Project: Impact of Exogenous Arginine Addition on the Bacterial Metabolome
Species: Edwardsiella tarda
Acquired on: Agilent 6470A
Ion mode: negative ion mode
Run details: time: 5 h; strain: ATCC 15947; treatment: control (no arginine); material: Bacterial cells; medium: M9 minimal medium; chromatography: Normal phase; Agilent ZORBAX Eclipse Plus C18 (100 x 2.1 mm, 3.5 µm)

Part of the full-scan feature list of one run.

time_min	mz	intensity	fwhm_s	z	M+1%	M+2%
10.43	527.1823	3.1e6	6	1	24	-
10.43	409.1673	9.8e5	5	-	-	-
10.43	340.2098	8.9e5	4	-	-	-
10.43	701.4740	7.9e5	4	-	-	-
10.44	118.9254	1.2e6	7	-	-	-
10.45	663.1572	8.0e5	6	-	-	-
10.46	384.1613	1.6e6	8	-	-	-
10.46	620.3548	9.4e5	14	-	-	-
10.48	531.2343	1.4e6	13	1	29	-
10.48	503.2571	1.2e6	6	-	-	-
10.48	115.8959	7.9e5	7	-	-	-
10.48	112.9617	7.7e5	6	-	-	-
10.49	475.3275	1.2e6	5	-	-	-
10.50	423.2851	2.4e6	21	1	23	-
10.50	775.1893	1.8e6	13	-	-	-
10.50	654.3238	9.0e5	26	-	-	-
10.50	589.3250	8.8e5	14	-	-	-
10.50	423.3153	7.1e5	5	-	-	-
10.51	492.2422	5.2e6	17	-	-	-
10.51	585.4317	1.3e6	4	1	50	-
10.51	435.3275	1.3e6	4	-	-	-
10.52	144.9222	5.8e6	14	-	-	-
10.52	559.2260	5.3e6	13	1	25	-
10.52	435.0733	2.0e6	3	-	-	-
10.52	436.4257	1.0e6	5	-	-	-
10.52	708.2054	9.7e5	16	1	33	-
10.52	843.1770	9.3e5	24	-	-	-
10.52	425.8694	8.5e5	13	-	-	-
10.52	420.6607	7.5e5	9	-	-	-
10.52	481.2109	7.1e5	19	-	-	-
10.53	506.3239	2.4e6	5	1	24	-
10.53	449.2836	1.7e6	3	-	-	-
10.53	423.0975	1.3e6	5	-	-	-
10.53	424.2701	9.4e5	16	-	-	-
10.53	145.9223	8.5e5	14	-	-	-
10.53	471.2132	7.8e5	14	-	-	-
10.54	173.9251	2.5e6	12	-	-	-
10.54	423.2778	2.4e6	9	-	-	-
10.54	435.0941	1.9e6	3	-	-	-
10.54	423.2945	1.2e6	14	-	-	-
10.54	115.9423	8.5e5	16	-	-	-
10.55	477.3417	1.5e6	6	1	39	-
10.55	463.2068	1.4e6	71	-	-	-
10.55	564.3306	7.5e5	5	-	-	-
10.56	627.2136	3.0e6	12	1	28	-
10.56	433.2357	1.9e6	25	-	-	-
10.56	118.9254	1.4e6	4	-	-	-
10.56	493.2431	9.9e5	17	-	-	-
10.56	763.1885	7.3e5	12	-	-	-
10.57	633.4495	4.7e6	24	-	-	-
10.57	622.3356	3.1e6	9	1	30	-
10.57	521.2868	1.8e6	14	1	32	-
10.57	440.2223	1.7e6	5	1	26	-
10.57	695.2022	1.4e6	12	-	-	-
10.57	457.2253	1.2e6	5	-	-	-
10.58	393.2775	3.0e6	5	1	26	25
10.58	546.2841	6.9e5	13	-	-	-
10.60	459.3245	7.5e5	6	-	-	-
10.61	165.0397	3.1e6	18	-	-	-
10.61	634.4537	1.9e6	22	-	-	-
10.61	674.4774	1.3e6	10	1	42	-
10.61	149.0083	1.1e6	17	-	-	-
10.62	1025.5865	1.8e6	9	-	-	-
10.62	313.0782	9.9e5	25	-	-	-
10.62	490.2254	7.1e5	57	-	-	-
10.63	443.2469	1.7e6	5	1	27	-
10.63	485.2109	8.6e5	5	-	-	-
10.63	410.1754	8.0e5	3	-	-	-
10.64	417.2225	1.2e6	5	-	-	-
10.65	349.2356	4.6e6	5	1	22	-
10.65	112.3167	2.3e6	14	-	-	-
10.65	435.2811	2.2e6	6	-	-	-
10.65	436.2712	1.5e6	9	-	-	-
10.65	465.2612	1.2e6	29	-	-	-
10.65	112.3192	1.0e6	13	-	-	-
10.65	1026.5902	1.0e6	10	1	41	-
10.65	507.2244	1.0e6	15	1	30	-
10.65	450.2870	9.9e5	9	-	-	-
10.65	381.1731	9.8e5	5	-	-	-
10.65	138.0183	6.9e5	91	-	-	-
10.65	585.2419	5.3e6	17	1	27	-
10.65	653.2298	2.9e6	16	1	36	7
10.65	371.2791	8.4e5	4	-	-	-
10.65	789.2056	7.8e5	15	-	-	-
10.66	115.9424	1.2e6	3	-	-	-
10.66	113.0062	9.7e5	3	-	-	-
10.67	133.9222	3.1e6	48	-	-	-
10.67	118.9255	1.5e6	6	-	-	-
10.70	449.1005	8.0e5	3	-	-	-
10.71	117.9349	2.2e6	9	-	-	-
10.71	102.9307	1.8e6	9	-	-	-
10.72	489.2770	6.1e6	9	1	31	6
10.72	133.9222	5.8e6	3	-	-	-
10.72	239.0591	2.1e6	28	-	-	-
10.72	721.2180	1.4e6	17	-	-	-
10.72	129.9745	1.3e6	65	-	-	-
10.72	473.2209	1.1e6	5	-	-	-
10.72	589.9010	1.1e6	45	-	-	-
10.72	112.9629	1.1e6	10	-	-	-
10.72	557.2099	8.0e5	55	-	-	-
10.73	773.5888	5.3e6	5	1	64	22
10.73	269.2483	4.3e6	3	1	19	-
10.73	283.2637	2.9e6	3	1	20	-
10.73	440.2228	2.8e6	7	1	29	-
10.73	223.0276	2.7e6	35	-	-	-
10.73	283.1100	2.2e6	8	1	13	-
10.73	780.5224	1.1e6	3	1	56	-
10.73	112.9704	1.0e6	6	-	-	-
10.73	114.9886	9.5e5	64	-	-	-
10.73	337.2360	7.1e5	4	-	-	-
10.74	132.9412	6.1e6	8	-	-	-
10.75	133.9222	5.1e6	4	1	11	-
10.75	131.9461	2.6e6	8	-	-	-
10.75	118.9255	2.1e6	5	-	-	-
10.75	130.9144	1.8e6	3	-	-	-
10.75	115.8956	1.7e6	5	-	-	-
10.75	134.9204	1.4e6	8	-	-	-
10.75	130.9385	1.3e6	3	-	-	-
10.75	130.9502	8.5e5	9	-	-	-
10.75	131.9144	8.3e5	5	-	-	-
10.76	130.9695	1.7e6	5	-	-	-
10.76	435.0782	9.2e5	11	1	31	-
10.77	724.8733	3.1e6	44	-	-	-
10.77	489.2585	8.9e5	9	1	39	-
10.77	131.9504	7.8e5	7	-	-	-
10.78	453.9257	1.3e6	50	-	-	-
10.78	451.2459	9.8e5	14	1	24	-
10.80	118.9254	1.4e6	4	-	-	-
10.81	112.9862	5.4e6	3	-	-	-
10.81	391.2253	1.0e6	10	-	-	-
10.81	181.9754	7.5e5	57	-	-	-
10.83	435.4174	9.8e5	16	-	-	-
10.84	633.4501	2.9e6	17	1	36	10
10.85	435.0931	7.4e5	7	-	-	-
10.86	118.9255	1.2e6	5	-	-	-
10.86	477.2612	1.0e6	13	1	29	-
10.87	112.9864	5.6e6	5	-	-	-
10.87	449.2854	7.0e5	5	-	-	-
10.88	113.0075	1.0e6	8	-	-	-
10.89	702.5085	3.1e6	11	1	42	10
10.89	622.3143	1.2e6	8	-	-	-
10.91	321.2099	8.6e5	12	-	-	-
10.92	115.9239	8.3e5	16	-	-	-
10.95	656.8854	4.6e6	45	-	-	-
10.95	512.7897	4.6e6	31	-	-	-
10.95	662.4771	4.2e6	8	1	38	-
10.95	532.2650	2.5e6	60	-	-	-
10.95	792.8612	1.8e6	37	1	13	-
10.95	510.8809	1.3e6	46	-	-	-
10.95	521.9124	1.2e6	49	-	-	-
10.95	860.8486	9.2e5	42	-	-	-
10.95	426.9224	9.0e5	49	-	-	-
10.95	308.9155	8.9e5	46	-	-	-
10.95	494.9102	8.2e5	40	-	-	-
10.95	644.3190	7.5e5	11	-	-	-
10.95	646.8563	7.4e5	34	-	-	-
10.95	600.2528	7.1e5	32	1	36	-
10.96	620.3566	1.4e6	9	1	41	-
10.97	118.9254	1.2e6	4	-	-	-
10.98	385.9383	1.5e6	47	-	-	-
10.99	622.3372	3.4e6	11	1	31	-
10.99	647.3314	1.6e6	14	1	34	-
11.00	578.8687	1.1e6	49	-	-	-
11.01	562.8982	7.6e5	47	-	-	-
11.02	112.9875	4.7e6	2	-	-	-
11.02	113.0072	1.0e6	5	-	-	-
11.02	115.9430	8.5e5	7	-	-	-
11.03	173.9252	3.4e6	26	-	-	-
11.03	450.2874	7.1e5	13	-	-	-
11.04	538.8676	8.1e5	31	-	-	-
11.04	609.2574	7.6e5	11	1	51	-
11.05	653.2300	4.5e6	11	1	29	7
11.05	541.2697	3.5e6	10	1	34	7
11.05	519.2958	3.1e6	23	-	-	-
11.05	721.2180	2.3e6	11	1	29	-
11.05	112.3168	2.2e6	11	-	-	-
11.05	112.3193	9.9e5	9	-	-	-
11.06	789.2055	1.2e6	12	1	35	-
11.08	507.2248	1.2e6	12	-	-	-
11.08	449.4393	1.1e6	13	-	-	-
11.09	449.0852	9.4e5	9	1	30	-
11.09	449.3140	8.7e5	10	-	-	-
11.11	190.9275	4.1e6	2	-	-	-
11.11	394.8900	3.7e6	2	-	-	-
11.11	326.9026	2.2e6	2	-	-	-
11.11	146.9374	1.4e6	2	-	-	-
11.11	462.8777	1.1e6	2	-	-	-
11.11	258.9155	1.1e6	4	-	-	-
11.11	549.1913	9.3e5	4	-	-	-
11.11	530.8656	7.8e5	3	-	-	-
11.12	519.7978	1.8e6	26	-	-	-
11.12	1039.6022	9.7e5	22	1	63	-
11.12	622.2997	7.3e5	13	-	-	-
11.13	1025.5868	3.4e6	42	1	55	20
11.13	402.8935	1.8e6	40	1	17	-
11.13	369.3008	1.3e6	4	-	-	-
11.13	1047.5689	8.2e5	38	-	-	-
11.14	695.5042	4.6e6	14	1	54	16
11.14	442.8937	1.5e6	45	-	-	-
11.15	470.8804	1.1e6	38	-	-	-
